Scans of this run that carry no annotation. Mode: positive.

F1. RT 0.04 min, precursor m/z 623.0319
(289.9423 63)
(331.9514 119)
(351.9614 75)
(393.9711 229)
(413.9738 129)
(415.9704 136)
(455.9855 176)
(457.9837 68)
(475.9930 241)
(477.9909 360)
(540.0062 999)
(541.0089 111)
(558.0165 324)
(623.0330 948)

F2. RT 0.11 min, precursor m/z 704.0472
(582.0560 54)
(601.9977 103)
(602.0231 122)
(622.0322 59)
(644.0154 999)
(645.0071 94)
(678.9905 53)

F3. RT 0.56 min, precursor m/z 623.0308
(289.9425 78)
(291.9375 60)
(331.9554 135)
(351.9625 86)
(393.9691 251)
(413.9789 149)
(415.9739 128)
(455.9871 225)
(475.9933 245)
(477.9898 413)
(540.0065 999)
(541.0046 116)
(558.0162 365)
(623.0323 878)

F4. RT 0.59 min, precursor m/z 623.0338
(289.9416 94)
(331.9539 142)
(351.9605 72)
(393.9723 220)
(413.9754 145)
(415.9689 143)
(455.9880 179)
(457.9791 68)
(475.9951 235)
(477.9908 407)
(540.0068 999)
(541.0078 101)
(558.0189 300)
(623.0311 881)

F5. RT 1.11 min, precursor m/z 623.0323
(269.9384 70)
(289.9422 58)
(331.9536 112)
(351.9571 88)
(393.9705 217)
(413.9768 135)
(415.9731 127)
(455.9871 206)
(475.9940 245)
(477.9874 354)
(540.0056 999)
(541.0068 109)
(558.0165 288)
(623.0316 951)

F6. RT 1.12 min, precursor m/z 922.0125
(248.9137 34)
(305.2132 33)
(563.8817 37)
(564.0765 33)
(639.0411 33)
(789.9413 32)
(789.9832 44)
(922.0079 999)

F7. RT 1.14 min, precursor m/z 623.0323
(289.9444 84)
(331.9568 104)
(351.9560 97)
(393.9693 221)
(413.9804 130)
(415.9684 97)
(455.9834 175)
(457.9895 59)
(475.9926 213)
(477.9893 339)
(540.0065 999)
(541.0090 123)
(558.0146 331)
(623.0311 853)

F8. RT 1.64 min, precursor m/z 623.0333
(289.9444 73)
(331.9503 125)
(351.9587 89)
(393.9689 214)
(413.9762 158)
(415.9736 152)
(455.9868 186)
(457.9861 77)
(475.9942 243)
(477.9903 402)
(540.0060 999)
(541.0112 125)
(558.0156 303)
(623.0312 886)

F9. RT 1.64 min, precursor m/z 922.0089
(790.0040 42)
(922.0161 999)

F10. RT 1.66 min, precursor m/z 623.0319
(331.9503 115)
(351.9610 91)
(393.9712 233)
(395.9626 56)
(413.9763 150)
(415.9711 144)
(455.9868 192)
(457.9837 63)
(475.9927 242)
(477.9904 383)
(540.0076 999)
(541.0083 113)
(558.0167 297)
(623.0314 964)

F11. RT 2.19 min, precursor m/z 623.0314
(289.9410 81)
(331.9548 129)
(351.9586 87)
(393.9677 208)
(395.9680 60)
(413.9752 131)
(415.9715 135)
(455.9855 178)
(475.9939 221)
(477.9907 398)
(540.0059 999)
(541.0151 114)
(558.0154 335)
(623.0316 953)

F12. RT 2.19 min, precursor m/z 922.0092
(296.9138 33)
(299.1631 29)
(301.1353 40)
(643.0318 29)
(789.9836 35)
(922.0167 999)

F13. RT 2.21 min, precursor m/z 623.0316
(289.9410 88)
(290.9296 66)
(331.9536 132)
(351.9598 98)
(393.9714 244)
(413.9752 185)
(415.9743 157)
(455.9865 232)
(475.9937 251)
(477.9892 421)
(540.0063 999)
(541.0086 134)
(558.0195 387)
(623.0315 935)

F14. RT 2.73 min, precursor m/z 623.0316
(289.9400 81)
(331.9527 129)
(351.9630 92)
(353.9591 66)
(393.9692 200)
(413.9784 148)
(415.9685 129)
(455.9898 169)
(475.9941 222)
(477.9902 386)
(540.0052 999)
(541.0072 116)
(558.0172 340)
(623.0319 889)

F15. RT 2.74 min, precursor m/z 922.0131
(178.0933 41)
(246.9016 37)
(297.2503 49)
(301.0710 87)
(302.0751 44)
(564.0129 40)
(566.9630 51)
(790.0010 51)
(922.0039 999)

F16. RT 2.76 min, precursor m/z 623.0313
(289.9443 59)
(331.9524 121)
(351.9612 87)
(393.9732 218)
(413.9776 163)
(415.9731 132)
(455.9856 213)
(457.9857 68)
(475.9925 231)
(477.9895 368)
(540.0068 999)
(541.0095 126)
(558.0211 331)
(623.0325 909)

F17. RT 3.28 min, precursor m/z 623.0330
(331.9543 115)
(351.9597 101)
(393.9688 232)
(413.9784 178)
(415.9705 163)
(455.9851 188)
(457.9845 65)
(475.9940 245)
(477.9898 442)
(478.9864 64)
(540.0055 999)
(541.0126 114)
(558.0181 341)
(623.0323 990)

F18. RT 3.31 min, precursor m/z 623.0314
(289.9432 64)
(331.9525 125)
(351.9607 102)
(393.9697 176)
(413.9784 149)
(415.9701 143)
(455.9897 196)
(475.9955 217)
(477.9878 325)
(540.0051 999)
(541.0080 110)
(558.0168 291)
(559.0193 58)
(623.0316 911)

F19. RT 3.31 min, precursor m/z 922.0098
(186.0733 41)
(247.0871 39)
(270.0428 43)
(301.0791 47)
(677.9908 46)
(789.9967 58)
(922.0044 999)

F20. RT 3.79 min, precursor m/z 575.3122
(145.0927 51)
(168.0645 46)
(225.1357 51)
(233.1483 72)
(307.0018 47)
(370.9622 47)
(450.2991 338)
(451.2978 178)
(558.2483 49)
(575.3148 999)

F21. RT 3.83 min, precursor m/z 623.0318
(289.9410 79)
(331.9529 102)
(351.9585 77)
(393.9700 262)
(413.9774 127)
(415.9695 119)
(455.9879 176)
(475.9907 214)
(477.9903 352)
(478.9878 60)
(540.0051 999)
(541.0084 136)
(558.0140 337)
(623.0318 849)

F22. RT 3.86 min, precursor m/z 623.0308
(125.9929 73)
(289.9420 82)
(331.9535 123)
(351.9599 80)
(393.9718 205)
(413.9774 138)
(415.9722 146)
(455.9838 194)
(475.9941 224)
(477.9887 431)
(540.0051 961)
(541.0107 115)
(558.0162 326)
(623.0306 999)

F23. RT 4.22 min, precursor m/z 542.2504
(133.9572 38)
(148.0053 64)
(156.0365 64)
(187.1136 43)
(259.9589 42)
(261.0647 44)
(358.1924 52)
(524.0937 38)
(524.2468 180)
(525.2623 43)
(526.2487 63)
(540.2369 86)
(542.2513 999)

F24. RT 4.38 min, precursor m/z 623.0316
(331.9541 168)
(351.9601 91)
(393.9716 265)
(413.9750 152)
(415.9706 169)
(455.9849 206)
(457.9869 70)
(475.9958 242)
(477.9873 421)
(478.9810 72)
(540.0055 999)
(541.0091 127)
(558.0181 339)
(623.0297 925)

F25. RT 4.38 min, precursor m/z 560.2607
(181.0550 22)
(248.2112 23)
(273.2351 22)
(337.2541 29)
(558.2497 22)
(560.2665 999)

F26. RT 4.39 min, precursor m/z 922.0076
(364.9274 51)
(431.1625 43)
(554.2379 76)
(560.2767 79)
(561.2205 43)
(660.1735 41)
(784.6724 41)
(789.9814 64)
(861.1282 45)
(922.0113 999)

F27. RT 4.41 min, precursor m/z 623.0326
(289.9441 79)
(331.9536 138)
(351.9605 86)
(353.9570 71)
(393.9698 247)
(413.9779 124)
(415.9739 143)
(455.9874 183)
(475.9928 227)
(477.9883 433)
(540.0056 999)
(541.0053 89)
(558.0188 318)
(623.0312 954)

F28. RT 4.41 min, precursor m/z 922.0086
(520.1129 47)
(542.2382 40)
(554.2488 36)
(560.1931 42)
(560.2597 112)
(672.1301 56)
(677.9922 41)
(768.1428 42)
(804.2262 37)
(922.0089 999)

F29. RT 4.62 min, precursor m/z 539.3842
(109.0929 156)
(123.0555 999)
(124.0605 141)
(135.1161 186)
(171.1182 164)
(199.1271 179)
(225.1692 142)
(253.1741 160)
(255.2103 139)
(271.2074 190)
(307.2433 165)
(363.3037 306)
(381.3161 171)
(539.3842 919)

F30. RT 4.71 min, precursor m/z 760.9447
(148.0069 47)
(339.2625 49)
(464.2818 999)
(465.2875 287)
(466.2778 143)
(482.2914 160)
(486.2673 349)
(487.2609 95)
(500.3088 57)
(504.2732 277)
(505.2653 83)
(522.2863 722)
(523.2842 245)
(524.2758 84)

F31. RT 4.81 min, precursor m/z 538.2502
(109.0945 67)
(166.0846 54)
(221.0547 67)
(318.1652 62)
(337.2501 65)
(379.2383 75)
(502.1923 71)
(502.2362 102)
(503.2031 58)
(520.2366 219)
(521.1019 63)
(538.2492 999)

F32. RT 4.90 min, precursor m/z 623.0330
(289.9456 102)
(331.9534 104)
(351.9619 104)
(393.9693 210)
(413.9793 146)
(415.9677 128)
(455.9872 229)
(457.9774 66)
(475.9943 242)
(477.9887 359)
(540.0078 999)
(541.0109 115)
(558.0146 362)
(623.0330 969)

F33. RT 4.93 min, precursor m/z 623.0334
(289.9448 82)
(331.9520 104)
(351.9537 62)
(353.9560 59)
(393.9702 278)
(413.9724 162)
(415.9721 146)
(455.9886 207)
(475.9926 270)
(477.9915 418)
(540.0045 992)
(541.0063 140)
(558.0190 330)
(623.0329 999)

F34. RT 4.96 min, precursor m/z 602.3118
(122.9687 19)
(187.1448 19)
(296.2564 28)
(390.1203 20)
(536.1611 19)
(544.2772 45)
(548.2924 19)
(566.2913 24)
(567.2629 19)
(596.2786 23)
(600.1717 19)
(600.2916 274)
(602.3093 999)

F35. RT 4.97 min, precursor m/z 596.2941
(279.0410 45)
(512.2416 48)
(520.2435 55)
(560.2738 62)
(576.2728 114)
(577.2447 55)
(577.2858 51)
(578.1906 53)
(578.2789 176)
(579.2354 51)
(594.1873 65)
(594.2322 180)
(594.2668 197)
(596.2900 999)

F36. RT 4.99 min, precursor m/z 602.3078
(165.1091 27)
(169.9855 35)
(211.1452 29)
(226.0059 72)
(341.2896 35)
(368.1171 29)
(523.2690 30)
(600.2457 124)
(600.2941 471)
(602.3030 999)

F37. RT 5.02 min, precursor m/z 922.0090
(134.9919 63)
(274.9968 51)
(287.0419 58)
(299.1163 70)
(312.0281 49)
(619.2224 51)
(678.0099 56)
(824.0897 50)
(922.0099 999)

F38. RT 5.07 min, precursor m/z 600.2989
(152.0154 61)
(195.9612 87)
(248.0928 55)
(313.1339 55)
(343.1154 63)
(383.3230 55)
(400.8666 67)
(517.2064 61)
(544.2949 55)
(598.2542 140)
(598.3000 135)
(600.2960 999)

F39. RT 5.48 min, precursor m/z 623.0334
(289.9413 80)
(331.9536 158)
(351.9607 84)
(393.9702 230)
(413.9708 139)
(415.9748 147)
(455.9833 203)
(457.9828 77)
(475.9935 252)
(477.9875 411)
(540.0060 999)
(541.0071 133)
(558.0195 329)
(623.0328 936)

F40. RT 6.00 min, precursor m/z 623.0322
(269.9404 76)
(289.9413 77)
(331.9606 114)
(351.9617 82)
(393.9684 272)
(413.9786 183)
(415.9774 171)
(455.9871 214)
(475.9934 282)
(477.9887 451)
(540.0049 999)
(541.0080 95)
(558.0160 345)
(623.0317 986)

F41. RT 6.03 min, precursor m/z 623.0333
(287.9464 67)
(289.9445 84)
(331.9525 172)
(351.9610 94)
(393.9675 255)
(413.9755 167)
(415.9745 107)
(455.9817 284)
(475.9925 282)
(477.9914 452)
(540.0084 999)
(541.0131 151)
(558.0119 314)
(623.0321 995)

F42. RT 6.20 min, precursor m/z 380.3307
(226.1621 51)
(266.1822 69)
(280.2179 99)
(337.1991 165)
(337.2300 95)
(355.2074 51)
(380.3303 999)

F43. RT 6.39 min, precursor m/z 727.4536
(135.0050 58)
(146.9807 29)
(184.0450 37)
(184.0731 250)
(226.0737 27)
(395.2775 29)
(413.2271 27)
(432.9740 32)
(513.2559 29)
(523.4667 32)
(727.4637 999)

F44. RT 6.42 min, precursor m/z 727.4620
(127.0438 7)
(146.9789 10)
(184.0389 12)
(184.0735 143)
(243.1346 8)
(479.2603 6)
(498.7714 6)
(641.3705 7)
(710.9477 6)
(727.4583 999)

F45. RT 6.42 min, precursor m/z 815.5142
(119.0866 9)
(135.0029 9)
(184.0741 101)
(185.0574 10)
(185.0801 8)
(203.0534 7)
(206.0612 9)
(247.1887 8)
(248.1989 9)
(297.1914 8)
(436.2440 8)
(591.8074 7)
(643.4788 8)
(815.5114 999)

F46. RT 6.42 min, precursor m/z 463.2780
(99.9877 434)
(127.0272 446)
(134.9994 999)
(143.1403 422)
(171.0676 404)
(177.1121 470)
(216.0196 398)
(254.1276 410)
(337.1638 654)
(343.2184 500)
(446.1612 410)

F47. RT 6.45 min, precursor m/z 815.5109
(135.0001 38)
(146.9842 13)
(184.0245 18)
(184.0724 223)
(185.0847 15)
(257.1313 11)
(356.2710 13)
(683.4290 15)
(815.5113 999)

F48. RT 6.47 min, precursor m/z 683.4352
(622.0294 9)
(683.4316 999)

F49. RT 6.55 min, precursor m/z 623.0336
(289.9384 80)
(331.9549 134)
(351.9612 122)
(393.9684 251)
(413.9797 170)
(415.9716 220)
(455.9794 163)
(475.9932 242)
(477.9925 377)
(478.9914 69)
(540.0049 999)
(541.0084 123)
(558.0157 361)
(623.0313 917)

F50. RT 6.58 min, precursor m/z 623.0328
(289.9467 77)
(331.9493 98)
(353.9558 80)
(393.9676 208)
(413.9788 131)
(415.9707 185)
(455.9875 203)
(457.9848 73)
(475.9900 218)
(477.9890 413)
(540.0069 999)
(540.9899 79)
(558.0202 245)
(623.0318 899)

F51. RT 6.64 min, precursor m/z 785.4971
(134.9970 46)
(146.9610 55)
(146.9780 102)
(184.0726 999)
(185.0710 62)
(325.9943 44)
(349.2185 43)
(585.1622 48)
(785.4984 718)

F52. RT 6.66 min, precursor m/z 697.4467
(141.1027 38)
(158.9646 42)
(184.0765 58)
(247.2085 33)
(560.2463 33)
(639.3943 37)
(697.4526 999)

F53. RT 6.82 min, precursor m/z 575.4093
(146.0949 62)
(158.9488 44)
(180.0642 42)
(180.0856 59)
(294.2395 43)
(544.8510 41)
(575.4131 999)

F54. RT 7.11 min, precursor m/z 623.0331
(289.9449 72)
(331.9574 85)
(351.9553 85)
(373.9607 75)
(393.9726 211)
(413.9699 126)
(415.9680 161)
(455.9879 202)
(475.9943 202)
(477.9890 415)
(540.0064 999)
(541.0069 139)
(558.0167 327)
(623.0316 908)

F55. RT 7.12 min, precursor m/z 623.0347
(329.9573 95)
(331.9607 93)
(351.9562 129)
(373.9664 107)
(393.9642 218)
(413.9789 173)
(415.9676 142)
(455.9868 294)
(475.9916 226)
(477.9924 318)
(540.0065 998)
(541.0123 124)
(558.0150 257)
(623.0342 999)

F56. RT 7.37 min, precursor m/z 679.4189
(104.1030 24)
(135.0034 48)
(153.1346 22)
(184.0748 96)
(200.9507 38)
(226.9449 28)
(401.2343 23)
(505.1895 22)
(677.3577 41)
(679.4214 999)

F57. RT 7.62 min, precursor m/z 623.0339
(289.9482 106)
(331.9485 106)
(393.9704 240)
(413.9767 180)
(415.9619 110)
(455.9891 193)
(457.9806 104)
(475.9913 227)
(477.9875 345)
(478.9699 76)
(540.0034 968)
(541.0049 88)
(558.0168 292)
(623.0327 999)

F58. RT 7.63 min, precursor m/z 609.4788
(135.0036 65)
(200.9432 129)
(269.1275 37)
(270.9621 40)
(327.1308 42)
(327.2249 999)
(328.2276 294)
(561.3900 36)
(607.3679 45)

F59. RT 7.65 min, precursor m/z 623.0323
(289.9474 112)
(331.9527 116)
(351.9620 146)
(393.9701 296)
(413.9734 175)
(415.9759 147)
(455.9594 120)
(455.9920 162)
(475.9942 236)
(477.9883 427)
(540.0056 999)
(541.0045 152)
(558.0153 271)
(623.0276 955)

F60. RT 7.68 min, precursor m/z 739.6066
(135.0008 52)
(184.0741 337)
(185.0540 32)
(185.0780 31)
(381.1829 31)
(381.2958 999)
(382.2362 33)
(382.2991 295)
(383.2992 63)
(736.3757 33)
(736.4227 32)

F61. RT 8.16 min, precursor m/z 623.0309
(269.9366 111)
(331.9505 183)
(351.9650 161)
(393.9771 289)
(395.9672 121)
(413.9794 281)
(415.9747 166)
(455.9850 285)
(475.9973 233)
(477.9885 598)
(540.0067 956)
(541.0177 194)
(558.0161 334)
(623.0325 999)

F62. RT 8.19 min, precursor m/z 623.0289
(287.9466 104)
(351.9666 157)
(393.9692 242)
(413.9764 106)
(415.9653 141)
(455.9809 227)
(475.9802 193)
(477.9869 481)
(478.9882 95)
(540.0033 999)
(540.9975 93)
(542.0118 87)
(558.0203 420)
(623.0292 970)

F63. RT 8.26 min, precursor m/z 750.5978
(184.0463 47)
(184.0754 214)
(226.9555 34)
(287.1314 31)
(301.1111 36)
(301.1470 61)
(302.1444 40)
(413.1629 42)
(413.2663 999)
(414.2701 191)
(415.2625 36)

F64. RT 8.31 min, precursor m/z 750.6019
(184.0733 907)
(185.0752 84)
(200.9587 85)
(226.9539 74)
(244.9779 52)
(294.9151 69)
(301.1240 54)
(361.3345 60)
(413.2655 999)
(414.2692 433)
(415.2677 57)
(570.5117 70)
(694.4911 53)
(694.5402 65)

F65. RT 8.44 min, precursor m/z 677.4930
(158.9574 33)
(170.1383 30)
(200.9515 656)
(201.9558 51)
(226.9459 66)
(268.9417 54)
(270.9490 31)
(270.9767 72)
(310.9294 30)
(336.8179 29)
(336.9229 67)
(337.1131 34)
(675.5381 44)
(677.4939 999)

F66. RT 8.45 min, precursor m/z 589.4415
(127.0284 49)
(158.9704 83)
(171.0674 98)
(190.9202 53)
(200.9426 61)
(249.9192 69)
(250.1780 51)
(252.8759 60)
(284.2944 51)
(336.0120 45)
(352.8040 45)
(589.4434 999)

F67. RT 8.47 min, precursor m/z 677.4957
(135.0001 100)
(155.0747 41)
(158.9599 41)
(171.0721 34)
(200.9496 651)
(226.8724 30)
(226.9451 30)
(232.0946 31)
(268.1494 30)
(336.9277 105)
(337.9106 33)
(404.8817 36)
(404.9082 44)
(677.4975 999)

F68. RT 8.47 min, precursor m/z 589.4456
(158.9659 48)
(175.1036 35)
(184.8729 35)
(184.8883 72)
(199.0874 58)
(200.9526 84)
(205.0410 71)
(226.2561 34)
(252.8744 55)
(279.1400 37)
(388.8485 36)
(519.8035 38)
(587.3661 101)
(589.4440 999)

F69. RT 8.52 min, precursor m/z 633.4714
(135.0089 29)
(155.0665 21)
(158.9671 54)
(200.9570 35)
(215.0813 41)
(226.8813 27)
(226.9514 213)
(243.1062 34)
(258.9799 20)
(294.8656 27)
(301.0234 20)
(507.3386 22)
(531.8091 20)
(633.4673 999)

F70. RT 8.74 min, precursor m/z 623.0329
(226.9435 113)
(353.9553 122)
(373.9608 102)
(393.9627 313)
(413.9414 111)
(413.9778 174)
(415.9641 151)
(455.9889 215)
(475.9914 247)
(477.9828 432)
(540.0068 752)
(540.9979 178)
(558.0140 306)
(623.0276 999)

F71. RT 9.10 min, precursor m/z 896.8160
(146.9805 82)
(158.9653 168)
(200.9484 161)
(216.9270 161)
(226.9520 999)
(336.9265 102)
(352.8972 188)
(362.9290 159)
(394.8877 77)
(420.8866 150)
(488.8336 90)
(488.8743 95)
(625.4178 102)
(625.5008 112)

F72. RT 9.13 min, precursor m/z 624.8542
(158.9641 54)
(200.9533 102)
(216.9205 123)
(226.9516 187)
(343.2227 110)
(393.9676 73)
(455.9957 42)
(475.9889 78)
(477.9710 69)
(540.0067 126)
(541.0160 46)
(558.0108 71)
(622.0302 999)
(623.0281 181)

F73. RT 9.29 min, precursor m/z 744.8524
(158.9639 125)
(176.0552 43)
(184.0623 51)
(200.9520 999)
(216.9274 57)
(218.8794 44)
(218.9272 50)
(226.9510 295)
(270.9373 64)
(270.9811 205)
(301.2064 52)
(336.9316 290)
(404.9083 112)
(514.8835 43)

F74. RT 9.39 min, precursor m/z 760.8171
(135.0047 43)
(158.9356 31)
(158.9622 138)
(184.0713 999)
(185.0750 103)
(200.9515 45)
(216.9263 182)
(218.9162 48)
(226.9501 319)
(294.9415 42)
(362.9174 50)

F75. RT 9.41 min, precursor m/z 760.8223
(158.9626 219)
(184.0216 46)
(184.0726 999)
(185.0727 177)
(216.9247 318)
(218.9067 56)
(226.9530 684)
(284.9074 50)
(294.9266 56)
(336.9254 49)
(352.9027 88)
(362.9304 66)
(420.8735 52)
(422.9121 57)

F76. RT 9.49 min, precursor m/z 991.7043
(200.9559 52)
(226.9544 255)
(336.9122 78)
(336.9428 58)
(353.0539 52)
(378.9206 66)
(446.8497 62)
(448.9343 60)
(464.8343 58)
(582.7483 76)
(582.8779 90)
(650.7612 53)
(782.5345 55)
(991.7105 999)

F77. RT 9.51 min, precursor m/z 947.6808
(135.0032 91)
(200.9495 201)
(216.9162 63)
(226.9227 95)
(226.9513 229)
(270.9708 123)
(336.9302 130)
(362.9276 69)
(404.9084 108)
(437.1604 59)
(472.8870 72)
(540.8714 54)
(608.8557 54)
(947.6808 999)

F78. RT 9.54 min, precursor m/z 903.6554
(158.9630 44)
(200.9485 39)
(218.9251 36)
(226.8863 31)
(226.9517 455)
(244.9745 33)
(270.9786 41)
(322.1310 45)
(326.8994 35)
(362.9212 142)
(430.9046 102)
(434.9337 35)
(498.9043 46)
(903.6559 999)

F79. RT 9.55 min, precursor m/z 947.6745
(158.9562 90)
(200.9519 195)
(216.9318 127)
(226.9503 468)
(270.9760 182)
(323.1909 75)
(336.9282 214)
(404.9243 150)
(406.9563 91)
(413.2534 64)
(463.2161 86)
(472.8766 108)
(472.9091 119)
(947.6748 999)

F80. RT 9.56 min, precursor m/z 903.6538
(158.9610 109)
(200.9462 68)
(218.8943 41)
(226.9500 615)
(243.9364 51)
(270.9765 67)
(294.9372 90)
(362.8729 48)
(362.9247 211)
(404.9147 42)
(430.9164 151)
(431.8920 49)
(498.8919 48)
(903.6545 999)

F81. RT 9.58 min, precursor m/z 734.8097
(134.9966 182)
(158.9657 263)
(184.0678 559)
(200.9530 521)
(216.9200 64)
(226.9537 999)
(268.9513 65)
(270.9697 145)
(326.9059 64)
(327.2085 82)
(362.9233 69)
(392.8643 83)
(394.8882 63)
(732.5357 83)

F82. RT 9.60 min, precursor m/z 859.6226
(134.9995 27)
(200.9473 59)
(216.9226 135)
(218.9192 42)
(226.9492 189)
(243.9352 38)
(244.9751 43)
(270.9785 86)
(352.8948 34)
(380.9621 34)
(404.9252 27)
(413.2747 38)
(420.8857 65)
(859.6216 999)

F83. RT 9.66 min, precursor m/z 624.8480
(158.9377 58)
(158.9687 152)
(200.9521 65)
(216.9202 211)
(226.9517 363)
(227.9534 43)
(287.9565 49)
(340.3569 69)
(475.9998 70)
(477.9989 43)
(539.9927 215)
(558.0036 79)
(622.0255 999)
(623.0354 155)

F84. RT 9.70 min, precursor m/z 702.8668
(158.9632 371)
(200.9438 48)
(226.9511 999)
(227.9569 52)
(294.9348 74)
(362.9339 95)

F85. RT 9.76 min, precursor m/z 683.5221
(175.0403 22)
(176.0406 27)
(200.9538 57)
(216.9176 61)
(217.9259 29)
(218.9216 22)
(219.0501 19)
(226.9500 108)
(227.9509 18)
(242.9340 20)
(283.0159 19)
(333.2412 20)
(419.2981 20)
(683.5191 999)

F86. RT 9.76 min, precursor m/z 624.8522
(158.9621 215)
(200.9474 105)
(216.9214 311)
(218.9197 149)
(226.9527 506)
(270.9738 49)
(393.9762 123)
(475.9679 50)
(477.9469 54)
(540.0071 366)
(558.0235 58)
(622.0289 999)
(622.9780 96)
(623.0317 227)

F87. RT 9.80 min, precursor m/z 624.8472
(158.9636 194)
(216.9165 283)
(218.9159 118)
(226.9527 588)
(393.9673 85)
(415.9582 72)
(455.9820 86)
(475.9869 61)
(477.9992 92)
(540.0056 217)
(558.0138 142)
(622.0269 999)
(623.0147 163)
(623.0490 134)

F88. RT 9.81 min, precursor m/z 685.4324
(683.5235 23)
(685.4315 999)

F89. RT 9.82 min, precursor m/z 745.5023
(135.0018 194)
(158.9656 167)
(184.0733 113)
(200.9546 999)
(201.9548 79)
(226.9491 193)
(270.9760 290)
(271.9740 183)
(336.9245 303)
(362.9278 104)
(404.9071 114)
(685.4269 251)
(686.4093 157)
(742.5712 137)

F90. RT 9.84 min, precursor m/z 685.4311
(683.5166 8)
(685.4312 999)

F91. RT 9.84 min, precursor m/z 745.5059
(135.0017 177)
(158.9652 84)
(200.9503 999)
(216.9136 65)
(226.9552 168)
(270.9755 378)
(325.2041 108)
(327.2198 126)
(336.9137 160)
(404.9242 212)
(472.8988 90)
(685.4415 393)
(686.4371 74)
(742.5639 85)

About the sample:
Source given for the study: animalia
Mass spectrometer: maXis
Preparation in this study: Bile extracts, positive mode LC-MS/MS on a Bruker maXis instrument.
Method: positive mode LC-MS/MS, maXis
Material: bile
Data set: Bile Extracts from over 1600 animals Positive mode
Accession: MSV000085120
